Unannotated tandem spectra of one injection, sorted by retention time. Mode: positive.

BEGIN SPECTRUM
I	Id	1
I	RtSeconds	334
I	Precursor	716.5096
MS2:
- 125.8537; 127
- 175.0274; 130
- 175.0721; 161
- 257.2708; 137
- 284.2916; 168
- 285.1709; 127
- 292.8871; 144
- 297.1609; 134
- 299.1700; 144
- 302.3037; 999
- 303.3114; 498
- 324.2714; 161
- 324.2956; 261
- 325.2872; 127
- 326.0307; 134
- 326.2893; 134
- 368.3252; 158
- 372.0227; 144
- 411.1806; 127
- 413.2649; 141
- 414.2602; 137
- 418.2125; 141
- 437.1950; 591
- 438.1891; 237
- 439.2057; 124
- 467.2550; 148
- 471.2749; 130
- 472.2037; 151
- 484.1861; 120
- 490.3019; 134
- 507.2521; 151
- 528.7122; 185
- 543.1238; 124
- 576.0746; 168
- 606.7237; 130
- 640.2841; 141
END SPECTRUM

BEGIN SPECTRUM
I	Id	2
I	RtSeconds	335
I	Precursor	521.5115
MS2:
- 124.9962; 276
- 153.9227; 276
- 184.0736; 436
- 185.0773; 265
- 199.1203; 248
- 236.0724; 276
- 243.1658; 237
- 245.1393; 254
- 285.1776; 292
- 305.2749; 265
- 324.2873; 999
- 381.2441; 359
- 395.9861; 320
- 396.0455; 309
- 398.1342; 298
- 404.4894; 281
- 409.1699; 276
- 410.1775; 260
- 437.1864; 270
- 439.2057; 254
- 442.4847; 414
- 451.4942; 982
- 451.8420; 270
- 451.9815; 315
- 453.1536; 248
- 453.9160; 331
- 465.3265; 254
- 473.7306; 276
- 478.2653; 276
- 479.2152; 635
- 480.2160; 237
- 480.4891; 309
- 498.4833; 386
- 507.5059; 270
- 508.0028; 536
- 519.1813; 254
END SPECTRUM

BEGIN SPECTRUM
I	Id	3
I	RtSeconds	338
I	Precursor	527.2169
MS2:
- 46.0244; 187
- 109.0659; 142
- 112.9974; 172
- 127.0133; 344
- 131.0062; 168
- 179.0434; 161
- 184.0694; 176
- 189.0320; 288
- 197.0545; 146
- 201.8210; 210
- 227.0679; 284
- 241.0670; 243
- 245.0907; 573
- 263.1169; 206
- 263.9668; 146
- 269.1886; 180
- 273.1779; 165
- 314.9679; 172
- 317.9045; 153
- 356.8133; 243
- 369.1588; 153
- 383.0638; 146
- 388.1373; 146
- 389.2588; 146
- 401.2015; 146
- 407.2221; 254
- 413.2690; 146
- 431.0780; 165
- 437.1924; 999
- 437.3362; 150
- 438.2041; 400
- 441.0209; 168
- 451.4743; 187
- 469.2780; 176
- 483.5343; 165
- 509.2027; 161
END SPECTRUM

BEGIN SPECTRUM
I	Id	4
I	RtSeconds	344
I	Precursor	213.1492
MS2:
- 104.9939; 268
- 116.0646; 406
- 116.9297; 317
- 118.9276; 252
- 123.0425; 252
- 125.0539; 999
- 125.1630; 81
- 132.9483; 333
- 133.9754; 382
- 135.0781; 382
- 135.1174; 325
- 139.0670; 235
- 140.1810; 187
- 156.9554; 292
- 158.9652; 325
- 160.9928; 349
- 163.1019; 382
- 170.9621; 325
- 172.9626; 463
- 174.9819; 382
- 183.0884; 171
END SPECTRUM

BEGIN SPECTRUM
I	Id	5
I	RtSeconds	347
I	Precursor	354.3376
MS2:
- 52.9790; 90
- 95.0821; 80
- 106.0848; 205
- 123.1153; 160
- 124.0041; 72
- 131.0471; 76
- 131.0698; 88
- 149.0099; 100
- 151.0686; 100
- 165.0278; 106
- 185.0095; 113
- 196.1368; 80
- 204.9751; 92
- 206.0615; 96
- 215.9739; 74
- 222.9005; 66
- 240.2775; 70
- 260.9216; 86
- 272.9345; 84
- 286.0110; 110
- 287.1558; 92
- 290.6955; 70
- 292.3051; 82
- 293.2989; 65
- 294.2398; 66
- 305.1753; 92
- 310.3008; 139
- 311.3037; 92
- 323.8935; 70
- 331.2231; 90
- 334.2992; 76
- 336.3258; 231
- 337.3249; 78
- 349.2178; 80
- 352.3184; 86
- 354.3362; 999
END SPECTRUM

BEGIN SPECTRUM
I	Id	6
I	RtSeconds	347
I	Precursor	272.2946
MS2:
- 102.9282; 413
- 105.0020; 303
- 107.0829; 310
- 112.9868; 372
- 114.0930; 372
- 118.9188; 627
- 131.0016; 689
- 133.0125; 344
- 134.9371; 344
- 135.0819; 489
- 136.9337; 296
- 142.0119; 282
- 149.0124; 303
- 150.9928; 317
- 154.9383; 496
- 155.0821; 358
- 158.1896; 999
- 162.9443; 365
- 165.0265; 296
- 166.0104; 310
- 172.9494; 379
- 177.0124; 379
- 185.0691; 324
- 190.0291; 351
- 190.9641; 303
- 192.0442; 372
- 194.9075; 331
- 207.8183; 358
- 209.9455; 331
- 214.9902; 386
- 215.8774; 358
- 234.9514; 276
- 242.8835; 296
- 256.2743; 296
- 270.3153; 379
- 272.2939; 420
END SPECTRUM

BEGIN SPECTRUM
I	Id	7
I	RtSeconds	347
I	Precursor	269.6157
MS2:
- 98.9737; 504
- 107.0849; 542
- 117.0178; 504
- 125.0761; 561
- 130.0744; 495
- 130.9993; 542
- 135.0804; 752
- 136.0948; 419
- 136.9303; 894
- 136.9895; 580
- 140.0490; 466
- 142.0782; 438
- 147.8396; 466
- 148.0404; 447
- 154.9426; 828
- 156.9403; 438
- 162.9545; 409
- 172.9565; 409
- 175.0746; 428
- 179.0684; 428
- 180.9497; 438
- 182.0161; 438
- 184.1718; 400
- 190.9570; 419
- 191.0422; 571
- 192.9520; 438
- 193.2201; 571
- 209.0473; 400
- 218.9774; 428
- 224.0661; 409
- 225.0407; 419
- 231.0114; 409
- 251.1137; 400
- 254.2856; 999
- 264.0473; 428
- 264.9531; 428
END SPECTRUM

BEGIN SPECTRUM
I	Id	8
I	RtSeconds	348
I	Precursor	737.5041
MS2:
- 104.1102; 156
- 107.0500; 108
- 118.0919; 135
- 119.0860; 111
- 153.0504; 147
- 199.7692; 147
- 225.0767; 129
- 247.0332; 132
- 257.9968; 132
- 269.1885; 99
- 319.2286; 135
- 322.1600; 120
- 324.2847; 99
- 354.3004; 144
- 397.3290; 108
- 437.1927; 300
- 438.1921; 108
- 465.2236; 162
- 504.2820; 114
- 505.2159; 147
- 515.2526; 108
- 518.0782; 135
- 526.8114; 126
- 552.7333; 108
- 557.0718; 105
- 565.2985; 111
- 577.2879; 102
- 579.8723; 105
- 592.7881; 120
- 601.1271; 111
- 607.8707; 105
- 609.8681; 117
- 615.8408; 114
- 635.9431; 111
- 641.8862; 108
- 737.5001; 999
END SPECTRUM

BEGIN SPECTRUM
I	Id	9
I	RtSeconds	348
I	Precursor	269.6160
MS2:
- 103.0546; 574
- 105.0673; 396
- 111.0166; 415
- 119.0872; 445
- 124.9895; 445
- 125.1318; 465
- 135.0795; 870
- 136.9234; 870
- 149.0101; 534
- 154.9411; 870
- 156.0348; 594
- 158.1939; 455
- 159.1985; 633
- 161.1317; 504
- 169.0479; 554
- 172.1109; 406
- 180.9578; 396
- 185.0313; 524
- 189.0024; 465
- 190.0978; 465
- 192.9577; 999
- 192.9771; 415
- 195.0216; 386
- 211.0884; 386
- 214.0434; 475
- 226.2539; 386
- 227.0624; 485
- 228.9931; 445
- 232.9504; 425
- 233.0536; 386
- 238.2533; 415
- 242.2456; 425
- 242.9302; 415
- 245.0303; 386
- 253.0845; 495
- 254.2822; 406
END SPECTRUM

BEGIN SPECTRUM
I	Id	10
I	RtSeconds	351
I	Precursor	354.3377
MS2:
- 106.0865; 80
- 109.1012; 75
- 125.0562; 71
- 129.1280; 83
- 131.0699; 80
- 131.0881; 97
- 134.0330; 92
- 135.0752; 73
- 158.1587; 85
- 159.0028; 104
- 179.0285; 97
- 192.8803; 90
- 196.9790; 78
- 197.9936; 76
- 207.1595; 88
- 208.0479; 73
- 212.9158; 97
- 214.9230; 83
- 226.2568; 76
- 228.1095; 97
- 243.9169; 80
- 248.1254; 97
- 250.9563; 71
- 265.0827; 71
- 280.8745; 85
- 287.8169; 87
- 290.2855; 78
- 295.1960; 88
- 310.3125; 73
- 310.3395; 71
- 321.3322; 78
- 336.3230; 99
- 337.3282; 69
- 338.2677; 71
- 352.3138; 95
- 354.3341; 999
END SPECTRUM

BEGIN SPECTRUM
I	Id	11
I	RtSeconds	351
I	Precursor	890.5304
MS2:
- 292.1557; 63
- 300.1064; 56
- 396.3569; 90
- 413.2608; 47
- 428.8878; 62
- 431.7801; 53
- 437.1885; 265
- 437.2206; 64
- 438.1908; 74
- 438.4015; 56
- 459.2667; 56
- 474.2608; 120
- 480.3074; 54
- 505.9314; 46
- 510.2712; 52
- 516.5265; 49
- 517.1709; 999
- 517.2427; 54
- 517.4264; 47
- 517.8382; 54
- 518.1722; 265
- 518.2457; 46
- 519.1758; 94
- 521.6880; 46
- 531.1663; 53
- 565.2794; 60
- 616.7640; 56
- 639.8562; 54
- 678.7473; 59
- 704.7347; 46
- 718.2419; 54
- 729.2056; 77
- 752.2927; 74
- 753.2040; 62
- 813.1408; 49
- 844.5186; 64
END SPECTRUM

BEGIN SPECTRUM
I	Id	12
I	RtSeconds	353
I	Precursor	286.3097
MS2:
- 103.8862; 526
- 104.1052; 348
- 106.0400; 339
- 107.0501; 170
- 107.0789; 312
- 118.9168; 401
- 123.0581; 482
- 123.0823; 419
- 130.9971; 375
- 136.9362; 339
- 144.9567; 366
- 149.0112; 223
- 151.0370; 330
- 152.0580; 196
- 153.8487; 205
- 156.9704; 428
- 157.9388; 428
- 162.9978; 357
- 170.9154; 500
- 178.0586; 518
- 178.9488; 375
- 191.0204; 455
- 192.9550; 366
- 197.0461; 401
- 210.9094; 196
- 213.0233; 410
- 215.0573; 241
- 216.8900; 553
- 219.0512; 366
- 222.8829; 321
- 224.0484; 375
- 240.2777; 518
- 246.9052; 268
- 262.9305; 294
- 284.2927; 562
- 286.3118; 999
END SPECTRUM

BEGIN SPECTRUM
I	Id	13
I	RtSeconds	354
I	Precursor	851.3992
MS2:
- 199.1429; 83
- 271.0193; 97
- 302.3021; 90
- 333.1116; 93
- 360.0858; 80
- 362.2820; 93
- 365.1306; 90
- 366.8772; 76
- 371.1599; 85
- 414.3050; 78
- 416.2177; 112
- 422.3760; 90
- 435.8112; 154
- 437.1921; 999
- 437.8856; 83
- 438.0812; 73
- 438.1967; 709
- 439.1938; 295
- 439.3394; 105
- 440.1944; 71
- 441.0378; 73
- 441.3636; 83
- 519.1793; 85
- 540.8599; 78
- 541.2439; 71
- 541.5540; 90
- 547.3598; 102
- 573.3096; 80
- 633.1378; 88
- 694.4710; 115
- 740.1988; 76
- 783.2091; 107
- 807.9916; 144
- 808.0563; 78
- 809.0743; 68
- 810.0125; 78
END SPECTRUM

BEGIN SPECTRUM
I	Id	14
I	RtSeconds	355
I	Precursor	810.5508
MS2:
- 184.0668; 91
- 290.9808; 93
- 312.2559; 61
- 328.3046; 75
- 331.1903; 76
- 332.9518; 58
- 335.0456; 99
- 352.3080; 61
- 370.8806; 65
- 395.2149; 82
- 396.3432; 999
- 397.3494; 367
- 398.3528; 231
- 415.2772; 89
- 434.3840; 76
- 437.1941; 155
- 453.1666; 60
- 481.2411; 60
- 485.1410; 71
- 494.2209; 69
- 499.9280; 80
- 504.8005; 75
- 531.2584; 78
- 541.3040; 67
- 557.8470; 82
- 571.7390; 76
- 572.6573; 61
- 577.1115; 60
- 621.3718; 73
- 629.1603; 65
- 640.7577; 63
- 674.2782; 65
- 677.0390; 73
- 710.6774; 78
- 717.3207; 104
- 717.3793; 80
END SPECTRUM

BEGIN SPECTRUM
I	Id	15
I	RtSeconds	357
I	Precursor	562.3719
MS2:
- 95.0531; 172
- 104.1055; 344
- 109.0991; 126
- 126.0502; 114
- 127.1086; 123
- 132.1007; 378
- 134.0399; 114
- 142.9331; 123
- 158.9602; 123
- 201.0616; 129
- 203.1796; 114
- 206.7589; 141
- 229.1923; 117
- 258.2683; 120
- 281.9322; 114
- 286.2992; 154
- 289.0567; 178
- 289.1717; 145
- 343.1579; 120
- 357.1401; 123
- 357.2190; 123
- 363.1908; 138
- 365.1570; 169
- 378.2209; 114
- 383.2522; 203
- 393.3545; 117
- 397.3369; 123
- 447.0939; 111
- 450.3338; 135
- 467.3323; 135
- 487.7947; 123
- 502.2696; 114
- 507.2491; 243
- 559.3227; 117
- 560.2921; 157
- 562.3702; 999
END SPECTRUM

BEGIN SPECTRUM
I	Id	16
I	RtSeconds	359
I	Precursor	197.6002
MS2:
- 102.0897; 264
- 106.9915; 196
- 116.9764; 185
- 123.1197; 211
- 129.0669; 243
- 130.9651; 275
- 135.9974; 190
- 138.0695; 412
- 138.9531; 227
- 139.0036; 270
- 140.9591; 248
- 142.0166; 243
- 147.9823; 349
- 148.0622; 243
- 156.0777; 761
- 156.9638; 375
- 157.9754; 227
- 157.9986; 248
- 158.9651; 444
- 159.0730; 238
- 164.0813; 275
- 165.0831; 550
- 169.0714; 264
- 170.9542; 227
- 173.0776; 211
- 174.9723; 999
- 175.9747; 243
- 177.0843; 550
- 177.9762; 180
- 188.1147; 180
- 192.9884; 227
- 193.0157; 185
END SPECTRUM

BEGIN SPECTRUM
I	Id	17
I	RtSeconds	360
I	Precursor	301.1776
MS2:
- 104.0727; 454
- 106.0891; 999
- 107.0483; 535
- 112.9910; 464
- 117.0588; 535
- 121.1087; 424
- 128.0611; 454
- 136.9298; 717
- 145.9689; 394
- 148.1106; 434
- 154.9484; 494
- 170.1075; 414
- 171.0115; 474
- 180.9524; 434
- 181.9706; 464
- 181.9893; 494
- 182.9969; 424
- 184.0127; 484
- 189.0557; 535
- 200.0363; 585
- 209.1308; 414
- 219.1806; 504
- 222.0847; 494
- 224.1079; 504
- 235.0558; 424
- 245.0645; 424
- 246.9832; 454
- 254.2800; 414
- 259.0456; 504
- 261.0824; 484
- 270.9142; 424
- 279.0956; 928
- 280.8978; 404
- 285.2951; 575
- 297.0960; 807
- 299.0736; 464
END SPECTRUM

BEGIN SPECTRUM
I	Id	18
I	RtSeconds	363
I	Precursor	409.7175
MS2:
- 111.1172; 670
- 115.0724; 547
- 133.0699; 643
- 135.1128; 575
- 137.1386; 739
- 175.1062; 629
- 181.9813; 602
- 184.0666; 561
- 207.2052; 547
- 246.2116; 670
- 259.1160; 657
- 263.1303; 602
- 278.2007; 534
- 295.1105; 520
- 299.1715; 999
- 301.1340; 588
- 301.1824; 575
- 304.0195; 588
- 312.1009; 575
- 313.0504; 725
- 320.1780; 547
- 320.9294; 602
- 333.1947; 629
- 335.1671; 862
- 340.2166; 616
- 341.2372; 575
- 343.1873; 588
- 345.1281; 999
- 357.2189; 534
- 359.2557; 547
- 371.1657; 547
- 382.1960; 711
- 387.2911; 629
- 388.2703; 534
- 395.2026; 534
- 407.2099; 561
END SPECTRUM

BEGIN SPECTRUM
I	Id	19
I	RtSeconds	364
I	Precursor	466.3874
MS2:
- 97.0941; 68
- 98.9837; 78
- 104.0503; 99
- 120.0864; 75
- 122.1022; 89
- 137.0920; 67
- 139.9549; 85
- 163.1754; 70
- 201.1997; 67
- 216.9776; 78
- 221.9898; 82
- 233.2193; 68
- 252.0948; 68
- 256.2711; 93
- 272.2678; 68
- 277.1103; 73
- 285.2417; 120
- 286.3407; 68
- 288.0935; 73
- 295.2881; 84
- 325.2697; 253
- 328.2068; 103
- 331.2840; 85
- 349.1004; 99
- 352.3224; 76
- 353.1554; 73
- 357.1360; 82
- 402.3877; 85
- 405.3055; 73
- 419.1686; 68
- 420.1995; 71
- 437.1754; 103
- 438.1805; 75
- 464.3037; 70
- 464.3717; 180
- 466.3834; 999
END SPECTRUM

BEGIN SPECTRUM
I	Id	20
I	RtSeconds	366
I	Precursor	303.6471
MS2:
- 60.9947; 404
- 101.1214; 342
- 102.8931; 328
- 103.1313; 315
- 104.1072; 732
- 107.0850; 424
- 107.9677; 342
- 119.0903; 322
- 121.0080; 424
- 136.9291; 568
- 139.1113; 356
- 143.9765; 410
- 153.0085; 328
- 154.9401; 500
- 171.0120; 663
- 173.0384; 301
- 184.0721; 657
- 187.0361; 308
- 190.9625; 315
- 202.9556; 308
- 209.0502; 322
- 210.9699; 322
- 211.1115; 404
- 211.9851; 308
- 212.2373; 999
- 221.1000; 328
- 229.2103; 356
- 258.1277; 404
- 262.1826; 424
- 263.0916; 315
- 265.0017; 328
- 270.3220; 369
- 279.0740; 342
- 284.3098; 342
- 285.1708; 322
END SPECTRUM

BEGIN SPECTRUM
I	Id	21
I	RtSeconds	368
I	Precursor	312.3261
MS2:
- 96.0739; 548
- 100.9875; 473
- 105.0673; 430
- 111.0439; 601
- 129.1439; 483
- 131.0814; 516
- 132.0921; 430
- 136.9338; 569
- 142.0239; 591
- 156.0299; 516
- 157.0826; 516
- 158.0238; 494
- 158.8549; 516
- 170.9232; 462
- 174.1838; 440
- 184.9989; 537
- 198.9380; 580
- 203.1003; 473
- 209.1338; 537
- 212.2344; 591
- 219.0159; 526
- 226.1313; 473
- 228.9395; 687
- 231.2505; 913
- 244.9308; 494
- 248.8655; 526
- 257.8084; 451
- 257.9777; 548
- 258.2739; 999
- 259.2833; 526
- 266.9124; 516
- 269.3257; 440
- 276.9153; 483
- 277.0510; 440
- 294.9199; 537
- 312.3219; 999
END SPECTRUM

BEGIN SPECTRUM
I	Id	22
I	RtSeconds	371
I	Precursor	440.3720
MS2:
- 95.0861; 65
- 105.0673; 50
- 123.1176; 40
- 128.0724; 36
- 131.0016; 34
- 132.1012; 38
- 141.0490; 44
- 142.0641; 33
- 155.0104; 33
- 198.0133; 40
- 233.0719; 39
- 249.0443; 54
- 261.8222; 43
- 266.1493; 46
- 266.2842; 94
- 267.2842; 88
- 268.2769; 35
- 301.9562; 39
- 310.0209; 49
- 318.9266; 37
- 330.0582; 40
- 331.1757; 37
- 334.8598; 42
- 338.3422; 65
- 345.2207; 37
- 350.8496; 55
- 357.1610; 40
- 358.6830; 44
- 363.3388; 38
- 364.2615; 42
- 370.3520; 39
- 379.8706; 37
- 380.3535; 146
- 382.3642; 91
- 409.2758; 43
- 440.3710; 999
END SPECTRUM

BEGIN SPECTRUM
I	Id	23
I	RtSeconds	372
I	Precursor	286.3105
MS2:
- 101.0654; 148
- 107.0830; 169
- 121.0125; 169
- 122.9918; 123
- 130.9971; 178
- 131.0859; 186
- 134.0100; 224
- 136.9302; 199
- 137.0083; 178
- 153.0061; 220
- 154.9385; 152
- 155.0847; 190
- 162.9419; 144
- 168.0747; 135
- 172.1240; 195
- 172.9469; 131
- 174.9537; 190
- 177.9020; 296
- 184.0883; 131
- 196.9568; 148
- 198.9268; 140
- 201.0475; 161
- 208.0250; 127
- 210.9296; 182
- 218.1102; 182
- 234.9491; 144
- 242.2858; 174
- 250.0780; 161
- 258.0383; 152
- 266.0779; 174
- 268.3019; 470
- 268.3277; 152
- 269.3028; 195
- 271.9072; 140
- 284.3263; 199
- 286.3088; 999
END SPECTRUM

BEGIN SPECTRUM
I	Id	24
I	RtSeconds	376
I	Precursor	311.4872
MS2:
- 80.9478; 342
- 100.9495; 328
- 107.0476; 999
- 115.0405; 421
- 118.8837; 956
- 120.8746; 350
- 134.0361; 835
- 138.1000; 428
- 148.0284; 407
- 163.0511; 364
- 165.0509; 364
- 169.0844; 371
- 174.8958; 342
- 181.0836; 335
- 184.0721; 350
- 195.8974; 400
- 197.9825; 335
- 212.0026; 421
- 227.9353; 328
- 242.9364; 350
- 252.9421; 328
- 253.0370; 328
- 265.9611; 435
- 271.0977; 400
- 272.0974; 471
- 272.1400; 342
- 280.9598; 371
- 294.3109; 806
- 294.9541; 328
- 295.1277; 378
END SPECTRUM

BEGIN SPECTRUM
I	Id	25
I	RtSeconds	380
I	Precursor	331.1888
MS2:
- 56.9703; 685
- 95.0860; 514
- 100.0773; 628
- 103.9124; 699
- 106.0854; 528
- 109.1011; 785
- 118.9167; 471
- 119.0903; 728
- 136.9291; 757
- 146.9317; 514
- 149.0076; 800
- 149.1338; 828
- 190.9708; 685
- 191.9340; 728
- 198.9659; 585
- 221.1668; 757
- 228.9784; 514
- 230.2443; 600
- 232.2556; 528
- 233.0960; 657
- 246.9268; 528
- 261.1402; 514
- 261.8832; 728
- 268.2885; 500
- 269.3106; 714
- 277.0740; 628
- 293.1662; 628
- 296.3398; 685
- 306.9047; 514
- 307.1666; 514
- 311.2231; 514
- 311.3160; 999
- 312.3263; 642
- 314.3256; 514
- 318.0143; 557
- 329.3718; 728
END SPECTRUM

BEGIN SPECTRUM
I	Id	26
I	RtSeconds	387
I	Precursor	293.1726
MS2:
- 57.9367; 571
- 99.0560; 758
- 104.1072; 571
- 118.9276; 505
- 131.0017; 483
- 133.0103; 307
- 133.1089; 285
- 134.9441; 549
- 136.0484; 714
- 136.9276; 999
- 141.0725; 406
- 144.8728; 626
- 149.0197; 307
- 157.0850; 307
- 158.9351; 329
- 161.0966; 461
- 169.9545; 373
- 173.0882; 439
- 175.1063; 340
- 183.9615; 274
- 187.0442; 285
- 188.1148; 296
- 189.1282; 395
- 190.9571; 450
- 192.9549; 571
- 214.8735; 472
- 221.1107; 395
- 228.9725; 384
- 249.2043; 318
- 251.9561; 494
- 259.0392; 274
- 267.1625; 472
- 269.1754; 505
- 275.9826; 318
- 291.1604; 428
- 291.3030; 527
END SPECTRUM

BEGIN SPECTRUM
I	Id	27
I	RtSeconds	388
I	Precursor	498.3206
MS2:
- 99.0006; 541
- 104.1166; 532
- 116.1074; 420
- 118.0551; 429
- 152.0432; 448
- 154.9509; 411
- 155.0075; 504
- 173.0168; 719
- 182.9808; 766
- 187.0524; 420
- 236.1474; 709
- 237.1555; 420
- 246.2367; 411
- 252.9895; 420
- 265.1572; 485
- 280.2948; 429
- 293.1697; 420
- 313.3112; 738
- 326.2807; 476
- 330.9042; 429
- 361.2111; 448
- 368.1390; 495
- 378.1397; 467
- 380.0489; 495
- 389.2077; 420
- 393.1849; 420
- 409.2475; 467
- 410.1171; 458
- 419.1811; 541
- 435.2271; 999
- 439.4016; 504
- 443.2536; 915
- 459.1516; 504
- 475.2036; 420
- 476.2307; 439
- 496.2629; 448
END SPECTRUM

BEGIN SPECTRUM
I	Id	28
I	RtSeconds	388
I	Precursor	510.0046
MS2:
- 106.0522; 369
- 140.1080; 195
- 171.0609; 209
- 183.0992; 231
- 184.0707; 519
- 185.0827; 222
- 195.0034; 999
- 239.2444; 391
- 247.0301; 240
- 285.1843; 186
- 314.2830; 191
- 339.2924; 519
- 340.2894; 204
- 350.1867; 275
- 353.3066; 244
- 364.9366; 191
- 367.2738; 515
- 400.1249; 226
- 416.3719; 213
- 419.8248; 186
- 440.2316; 275
- 445.2789; 218
- 446.7659; 213
- 451.1936; 200
- 466.2924; 200
- 467.2420; 209
- 474.7615; 186
- 482.3570; 186
- 487.1887; 195
- 491.2712; 186
- 507.2628; 497
- 507.3281; 528
- 507.4133; 200
- 508.2770; 342
- 508.3471; 480
- 508.4443; 244
END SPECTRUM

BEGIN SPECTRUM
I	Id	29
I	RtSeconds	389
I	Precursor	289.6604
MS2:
- 77.0780; 481
- 96.0153; 650
- 105.0693; 530
- 136.9348; 999
- 146.8690; 493
- 146.9751; 662
- 154.9402; 915
- 156.0397; 590
- 158.0335; 638
- 159.0479; 518
- 162.9415; 602
- 170.0141; 530
- 174.9431; 578
- 176.9429; 541
- 180.9631; 578
- 184.0726; 541
- 194.0367; 602
- 210.9583; 578
- 210.9785; 493
- 216.9894; 590
- 222.8056; 638
- 224.1019; 722
- 224.9095; 578
- 230.2412; 505
- 230.9359; 493
- 232.0617; 541
- 236.1089; 831
- 237.1002; 505
- 238.1242; 493
- 252.9500; 674
- 253.0717; 554
- 257.0076; 518
- 261.1595; 578
- 262.0181; 710
- 270.9563; 602
- 276.9118; 746
END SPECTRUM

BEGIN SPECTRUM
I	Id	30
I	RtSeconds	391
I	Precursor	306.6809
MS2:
- 104.1133; 670
- 112.9910; 999
- 115.0319; 540
- 121.0136; 635
- 131.0016; 458
- 135.9858; 670
- 136.9268; 482
- 137.0117; 952
- 138.0041; 529
- 144.0218; 447
- 153.0036; 540
- 154.0041; 458
- 158.9225; 435
- 162.9444; 599
- 167.0217; 435
- 181.0568; 540
- 184.0778; 435
- 192.9659; 447
- 200.8924; 435
- 210.9612; 505
- 220.0649; 447
- 234.9856; 623
- 239.1186; 752
- 244.1220; 611
- 254.9611; 658
- 261.1548; 670
- 267.0812; 494
- 277.1733; 447
- 278.9801; 435
- 279.1504; 588
- 280.9644; 646
- 287.0447; 470
- 297.0648; 976
- 303.1808; 458
- 305.1650; 858
END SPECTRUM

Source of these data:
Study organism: Bryozoan and Tunicates
Mass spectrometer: maXis
Study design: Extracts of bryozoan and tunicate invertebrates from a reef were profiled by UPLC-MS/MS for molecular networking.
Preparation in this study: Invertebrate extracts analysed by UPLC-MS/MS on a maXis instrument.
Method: UPLC-MS/MS, maXis
Material: invertebrate extract (bryozoan or tunicate)
Dataset: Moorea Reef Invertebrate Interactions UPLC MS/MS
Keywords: SILAC, Yeast
